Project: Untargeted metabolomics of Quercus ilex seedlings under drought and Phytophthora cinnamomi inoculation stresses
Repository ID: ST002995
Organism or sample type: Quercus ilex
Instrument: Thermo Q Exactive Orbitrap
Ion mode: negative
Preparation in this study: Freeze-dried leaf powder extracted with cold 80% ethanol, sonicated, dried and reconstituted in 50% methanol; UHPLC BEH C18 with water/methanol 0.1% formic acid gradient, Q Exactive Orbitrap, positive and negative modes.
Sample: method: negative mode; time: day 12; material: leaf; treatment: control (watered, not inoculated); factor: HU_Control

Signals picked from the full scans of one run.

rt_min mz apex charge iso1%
4.31 451.218 8.5e5 1 21
4.31 482.122 8.4e5 - -
4.31 861.089 1.3e6 2 76
4.32 429.103 3.5e6 1 18
4.32 415.124 3.1e6 1 19
4.32 538.055 9.8e5 2 56
4.33 355.103 4.5e6 1 18
4.33 347.077 6.8e6 1 21
4.33 436.088 9.2e5 1 16
4.34 393.176 1.3e6 1 18
4.34 508.100 1.1e6 2 46
4.34 593.130 1.1e6 1 35
4.35 78.959 2.7e6 - -
4.35 112.982 2.6e6 - -
4.35 523.166 2.5e6 1 25
4.37 635.088 2.6e6 1 30
4.37 437.108 1.6e6 1 21
4.37 469.004 1.3e6 1 26
4.37 503.177 1.2e6 1 31
4.37 431.119 9.6e5 1 23
4.37 395.192 8.4e5 1 22
4.38 407.098 3.4e6 1 20
4.38 587.057 9.9e5 2 66
4.38 357.119 1.2e6 1 17
4.39 419.098 1.1e6 1 25
4.39 675.111 6.4e6 1 31
4.39 645.122 3.6e6 1 31
4.39 199.097 1.9e6 1 14
4.39 613.111 1.3e6 1 34
4.39 623.140 1.0e6 1 35
4.40 425.166 4.1e6 1 20
4.40 691.128 1.6e6 1 38
4.40 341.124 1.5e6 1 19
4.40 575.119 1.2e6 - -
4.40 491.123 9.3e5 1 18
4.40 576.126 2.5e6 2 56
4.41 300.108 2.6e6 1 16
4.41 323.134 1.0e6 1 15
4.42 385.114 5.9e6 1 19
4.42 453.161 2.4e6 1 19
4.42 319.082 2.9e6 1 15
4.42 459.151 1.3e6 1 21
4.42 499.065 1.1e6 1 23
4.43 337.093 2.7e6 1 18
4.43 241.108 2.2e6 1 14
4.43 361.105 1.1e6 - -
4.43 403.124 9.2e5 - -
4.43 305.070 4.2e6 1 13
4.43 541.025 2.1e6 2 53
4.43 593.130 9.2e5 1 28
4.44 116.928 7.3e6 - -
4.44 113.989 6.9e6 - -
4.44 541.192 4.2e6 1 31
4.44 541.213 2.6e6 1 26
4.44 439.122 2.2e6 1 21
4.44 423.106 1.5e6 1 19
4.44 587.198 1.1e6 1 31
4.44 571.203 8.6e5 1 29
4.44 466.028 1.3e6 2 42
4.44 427.145 8.5e5 - -
4.45 429.103 2.2e6 1 20
4.45 409.150 2.2e6 1 25
4.45 323.032 1.4e6 1 15
4.46 215.035 2.1e6 1 14
4.46 217.050 1.6e6 1 14
4.46 439.160 1.3e6 1 20
4.46 229.069 1.2e6 - -
4.46 259.058 1.1e6 - -
4.46 455.213 8.6e5 1 19
4.46 391.101 7.3e6 1 14
4.46 361.111 5.0e6 1 17
4.46 861.089 4.0e6 2 68
4.46 407.117 3.2e6 1 19
4.46 587.255 2.4e6 1 27
4.46 413.083 1.3e6 1 15
4.46 784.075 1.1e6 2 71
4.47 551.038 4.4e6 2 53
4.47 327.072 3.2e6 1 14
4.47 112.982 2.7e6 - -
4.47 467.119 2.0e6 1 23
4.47 168.989 2.3e6 - -
4.47 212.979 1.5e6 - -
4.48 477.067 3.5e6 1 20
4.48 403.161 2.4e6 1 20
4.48 485.187 1.0e6 1 21
4.48 531.192 7.7e6 1 24
4.48 617.049 1.6e6 2 61
4.48 583.164 1.1e6 1 22
4.48 419.156 9.1e5 1 20
4.49 377.124 9.0e5 1 26
4.49 503.177 1.9e6 1 25
4.50 403.064 2.7e6 1 19
4.50 335.077 2.6e6 1 18
4.50 387.048 1.9e6 1 16
4.50 357.059 1.2e6 1 20
4.50 469.171 1.1e6 1 27
4.50 325.048 8.8e5 1 20
4.50 469.150 8.7e5 1 31
4.51 116.928 7.1e6 - -
4.51 447.151 9.6e5 1 27
4.51 468.043 8.9e5 2 45
4.51 113.989 6.9e6 - -
4.51 363.166 5.9e6 1 18
4.51 353.145 3.6e6 1 17
4.51 227.092 1.3e6 1 13
4.51 587.198 1.2e6 1 31
4.52 541.192 4.4e6 1 26
4.52 248.960 2.0e6 - -
4.52 611.067 1.2e6 2 60
4.52 521.202 1.1e6 1 27
4.53 429.140 1.0e6 1 24
4.53 164.957 5.5e6 - -
4.53 112.981 2.6e6 - -
4.53 449.203 1.6e6 1 24
4.55 413.166 2.3e6 1 16
4.55 375.166 1.1e6 1 21
4.55 341.124 8.4e5 1 16
4.55 451.218 1.6e6 1 23
4.55 521.187 1.4e6 1 21
4.56 363.119 9.0e5 1 19
4.56 860.081 1.0e6 2 88
4.57 391.101 2.1e6 1 17
4.57 361.111 2.0e6 1 12
4.57 407.117 1.0e6 1 17
4.57 533.187 6.1e6 1 24
4.57 543.193 4.6e6 1 23
4.57 547.086 1.1e6 1 28
4.58 351.129 2.0e6 1 16
4.58 189.077 1.8e6 1 9
4.58 399.035 1.1e6 1 25
4.58 465.122 1.5e6 1 20
4.59 382.114 7.7e6 1 19
4.59 361.093 2.0e6 1 21
4.59 553.153 1.7e6 1 19
4.59 569.169 1.6e6 1 22
4.59 425.166 4.2e6 1 20
4.59 471.172 2.6e6 1 21
4.60 371.098 7.0e6 1 16
4.60 435.129 2.0e6 1 30
4.60 151.040 5.9e6 1 10
4.60 107.050 1.9e6 1 9
4.61 463.182 4.4e6 1 22
4.61 459.151 2.9e6 1 19
4.61 441.082 2.4e6 1 26
4.61 475.145 1.0e6 1 22
4.61 322.093 8.4e5 1 19
4.61 451.218 2.1e6 1 21
4.61 872.080 1.3e6 2 69
4.61 910.077 8.4e5 2 74
4.62 373.150 3.0e6 1 17
4.62 709.078 1.1e6 2 73
4.62 113.989 6.9e6 - -
4.62 421.111 2.3e6 1 17
4.62 391.122 2.2e6 1 15
4.62 591.187 1.7e6 1 40
4.62 353.121 1.5e6 1 18
4.62 449.203 1.4e6 1 23
4.63 112.982 2.7e6 - -
4.63 239.129 1.3e6 1 14
4.64 393.176 2.0e6 1 22
4.64 543.192 3.1e6 1 25
4.64 199.097 2.3e6 1 11
4.64 527.064 1.7e6 2 55
4.64 387.129 1.1e6 1 22
4.65 834.072 2.1e6 2 79
4.65 225.077 9.0e5 - -
4.65 796.074 2.4e6 2 72
4.65 784.076 1.0e6 2 92
4.65 121.029 9.0e5 - -
4.66 113.989 6.8e6 - -
4.66 78.959 2.7e6 - -
4.66 521.187 1.6e6 1 21
4.66 157.050 2.8e6 1 7
4.66 627.229 9.2e5 1 32
4.67 261.134 6.9e6 1 14
4.67 447.150 2.6e6 1 24
4.68 523.145 8.0e6 1 25
4.68 116.928 7.1e6 - -
4.68 487.182 9.8e5 1 26
4.68 409.059 2.3e6 1 23
4.68 637.138 1.4e6 1 29
4.68 293.124 9.8e5 1 13
4.69 337.093 4.5e6 1 19
4.69 533.187 2.4e6 1 28
4.69 398.088 1.1e6 - -
4.69 209.082 4.6e6 1 12
4.69 78.959 2.6e6 - -
4.69 112.982 2.5e6 - -
4.70 517.192 1.5e6 1 23
4.70 113.989 7.0e6 - -
4.70 861.591 2.8e6 2 61
4.71 407.098 2.8e6 1 23
4.71 609.146 1.0e6 1 29
4.72 936.087 4.8e6 2 82
4.72 541.192 2.4e6 1 30
4.72 417.140 2.1e6 1 19
4.73 433.135 2.2e6 1 19
4.73 627.229 2.0e6 1 32
4.73 393.176 1.9e6 1 18
4.73 299.077 1.4e6 1 12
4.73 587.198 1.3e6 1 32
4.73 413.070 2.1e6 1 18
4.73 431.119 9.6e5 1 19
4.74 465.104 2.8e6 1 21
4.74 135.045 2.0e6 1 9
4.74 407.134 1.3e6 - -
4.74 167.035 1.1e6 - -
4.74 345.082 9.0e5 1 17
4.75 395.095 5.1e6 1 18
4.75 263.059 1.6e6 1 12
4.75 425.085 4.7e6 1 15
4.75 78.959 2.5e6 - -
4.75 385.114 2.5e6 1 20
4.75 441.101 1.8e6 1 22
4.75 561.140 1.2e6 1 34
4.75 655.224 1.1e6 1 31
4.75 447.067 1.1e6 1 18
4.76 465.122 1.1e6 1 21
4.76 403.161 1.9e6 1 18
4.77 113.989 6.6e6 - -
4.77 431.192 2.7e6 1 23
4.77 407.109 2.6e6 1 19
4.77 449.106 1.2e6 1 15
4.77 351.129 2.3e6 1 17
4.77 729.145 2.2e6 1 45
4.77 986.083 2.1e6 2 77
4.77 189.077 2.1e6 1 10
4.77 373.150 1.0e6 - -
4.78 948.086 2.7e6 2 97
4.78 543.192 2.5e6 1 29
4.78 172.098 1.1e6 - -
4.78 509.150 8.6e5 1 21
4.78 567.209 2.3e6 1 28
4.79 521.202 6.1e6 1 32
4.79 131.071 3.6e6 - -
4.79 427.182 1.4e6 1 18
4.79 583.203 1.0e6 1 34
4.80 287.056 3.1e6 1 17
4.80 571.203 2.3e6 1 29
4.80 201.113 1.7e6 1 8
4.81 409.150 1.2e6 1 22
4.81 473.166 9.6e5 1 28
4.82 113.989 6.7e6 - -
4.82 116.928 6.5e6 - -
4.82 391.161 9.6e5 1 23
4.82 373.092 9.5e5 1 22
4.82 545.208 1.4e6 1 26
4.83 393.176 1.8e6 1 15
4.84 78.959 2.9e6 - -
4.84 229.048 3.1e6 1 7
4.84 539.176 2.7e6 1 30
4.84 285.132 1.9e6 1 11
4.84 583.182 1.7e6 1 36
4.84 216.928 1.2e6 - -
4.84 267.046 1.1e6 - -
4.85 251.030 2.5e6 1 8
4.85 327.108 1.6e6 1 22
4.85 403.161 1.4e6 1 21
4.85 639.169 8.5e5 1 37
4.86 541.192 5.9e6 1 25
4.86 587.197 2.6e6 1 32
4.86 627.171 9.1e5 1 32
4.86 471.172 9.5e5 1 24
4.86 405.130 8.9e5 1 24
4.87 443.154 4.3e6 1 22
4.87 377.181 2.3e6 1 21
4.87 609.109 1.2e6 1 31
4.87 567.192 8.8e5 1 20
4.87 351.129 2.1e6 1 18
4.87 287.067 1.5e6 1 18
4.87 360.109 1.1e6 1 24
4.87 427.137 1.1e6 1 16
4.88 444.130 8.9e5 1 34
4.88 164.957 5.3e6 - -
4.88 563.234 2.3e6 1 28
4.89 571.203 2.4e6 1 32
4.89 525.161 2.2e6 1 32
4.89 451.218 2.1e6 1 23
4.90 112.982 2.8e6 - -
4.90 199.097 2.4e6 1 10
4.91 493.192 4.3e6 1 23
4.91 523.145 1.4e6 1 22
4.92 927.110 2.7e6 1 39
4.92 631.093 2.1e6 1 29
4.92 441.082 3.3e6 1 25
4.92 391.103 3.2e6 1 18
4.92 395.155 2.3e6 1 18
4.92 531.038 1.7e6 1 21
4.92 407.109 1.6e6 1 16
4.92 269.100 1.3e6 1 24
4.93 517.265 7.2e6 1 24
4.93 281.139 1.1e6 - -
4.93 261.134 5.4e6 1 13
4.93 587.307 2.7e6 1 29
4.93 503.122 2.3e6 1 31
4.93 497.169 2.0e6 1 22
4.93 305.124 1.3e6 1 19
4.93 181.050 8.8e5 - -
4.94 448.182 3.3e6 1 21
4.94 215.092 3.1e6 1 10
4.94 817.386 2.2e6 1 44
4.94 551.151 2.1e6 1 23
4.94 485.187 1.9e6 1 23
4.94 517.137 1.7e6 1 26
4.94 471.171 9.8e5 1 20
4.94 447.150 1.2e6 1 22
4.94 321.101 1.2e6 1 13
4.94 530.108 8.9e5 1 44
4.95 573.067 1.0e6 1 33
4.96 116.928 8.0e6 - -
4.96 287.150 7.9e6 1 15
4.96 113.989 7.6e6 - -
4.96 355.137 2.2e6 1 17
4.96 495.150 8.8e5 1 26
4.96 481.171 2.8e6 1 25
4.96 78.959 2.6e6 - -
4.96 407.062 1.4e6 1 23
4.96 434.106 9.4e5 1 18
4.96 487.101 8.6e5 1 20
4.97 565.117 3.7e6 1 28
4.97 119.050 2.3e6 1 10
4.97 405.130 2.0e6 1 21
4.97 464.096 9.9e5 1 21
4.97 175.097 8.7e5 - -
4.97 239.092 4.7e6 1 12
4.97 164.043 2.2e6 - -
4.97 615.229 1.3e6 1 36
4.98 523.181 6.1e6 1 27
4.98 391.161 3.6e6 1 17
4.98 539.176 3.0e6 1 32
4.98 305.030 1.1e6 1 15
4.98 553.156 1.1e6 1 31
4.98 257.103 9.7e5 - -
4.98 575.153 8.8e5 1 18
4.98 311.038 4.1e6 1 11
4.98 197.045 3.5e6 1 11
4.98 521.187 1.1e6 1 28
4.99 553.192 2.1e6 1 31
4.99 507.186 1.1e6 1 27
5.00 567.169 2.6e6 1 24
5.00 593.245 9.1e5 1 30
5.00 583.185 4.9e6 1 24
5.00 555.075 3.8e6 1 28
5.00 385.114 3.2e6 1 19
5.00 469.192 1.4e6 1 22
5.00 505.169 1.4e6 1 19
5.00 477.059 1.4e6 1 24
5.00 539.059 1.2e6 1 27
5.00 339.129 1.1e6 1 13
5.00 507.208 9.8e5 1 26
5.01 613.192 4.7e6 1 34
5.01 447.187 9.7e5 1 26
5.01 525.218 9.3e5 1 26
5.02 469.075 3.4e6 1 20
5.02 161.024 1.6e6 1 13
5.02 113.989 7.4e6 - -
5.02 435.223 4.5e6 1 23
5.02 439.085 4.5e6 1 21
5.02 215.092 3.4e6 1 13
5.02 571.202 2.0e6 1 27
5.02 393.046 1.2e6 2 34
5.02 491.057 9.4e5 1 19
5.02 485.091 9.0e5 1 20
5.03 525.197 3.6e6 1 29
5.03 285.134 1.1e6 1 14
5.03 112.982 2.8e6 - -
5.03 541.133 9.8e5 1 27
5.04 78.959 2.5e6 - -
5.04 429.082 1.3e6 1 22
5.04 511.143 1.1e6 1 27
5.04 439.182 7.8e6 1 22
5.05 420.093 1.5e6 1 19
5.05 448.182 9.2e5 1 19
5.05 199.097 9.0e5 - -
5.05 483.163 3.8e6 1 18
5.05 421.163 3.2e6 1 20
5.05 501.196 2.8e6 1 21
5.06 601.213 1.2e6 1 33
5.06 451.218 1.9e6 1 22
5.06 567.208 1.2e6 1 31
5.07 113.989 7.5e6 - -
5.07 433.114 7.0e6 1 22
5.07 583.203 3.1e6 1 31
5.07 537.197 9.3e5 - -
5.07 479.119 9.0e5 1 24
5.07 225.113 2.0e6 1 11
5.07 485.188 1.2e6 1 17
5.07 171.066 8.5e5 - -
5.08 427.182 3.1e6 1 19
5.08 495.169 9.5e5 1 20
5.09 607.128 9.9e5 1 31
5.09 621.179 8.6e5 1 29
5.09 553.192 4.0e6 1 31
5.09 529.153 2.5e6 1 24
5.09 513.137 1.2e6 1 21
5.09 451.137 8.9e5 1 21
5.10 113.989 7.1e6 - -
5.10 206.082 4.6e6 1 11
5.10 112.982 2.8e6 - -
5.10 563.234 2.1e6 1 30
